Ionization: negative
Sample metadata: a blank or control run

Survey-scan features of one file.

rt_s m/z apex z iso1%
1588 256.036 1.7e5 - -
1591 156.065 1.7e5 - -
1593 242.531 3.9e5 - -
1593 88.002 1.7e5 - -
1595 125.005 2.6e5 - -
1599 149.999 7.3e5 - -
1601 164.015 2.3e5 - -
1603 145.998 3.1e6 - -
1603 194.019 3.0e5 - -
1605 137.011 3.7e5 - -
1605 181.512 2.0e5 - -
1608 222.041 5.2e5 - -
1609 136.019 2.2e5 - -
1615 221.020 1.7e5 - -
1617 118.003 1.5e7 - -
1617 124.993 7.2e5 - -
1621 149.987 4.7e5 - -
1621 208.015 3.6e5 - -
1621 136.008 2.0e5 - -
1627 125.003 6.3e5 - -
1627 136.019 2.4e5 - -
1629 106.040 5.8e5 - -
1631 89.023 2.7e6 - -
1641 109.003 5.8e6 - -
1641 164.002 2.4e5 - -
1643 149.987 4.1e5 - -
1647 138.939 2.2e5 - -
1657 109.003 5.6e6 - -
1659 149.987 4.7e5 - -
1661 137.011 3.1e5 - -
1666 106.040 5.5e5 - -
1670 166.053 5.4e6 - -
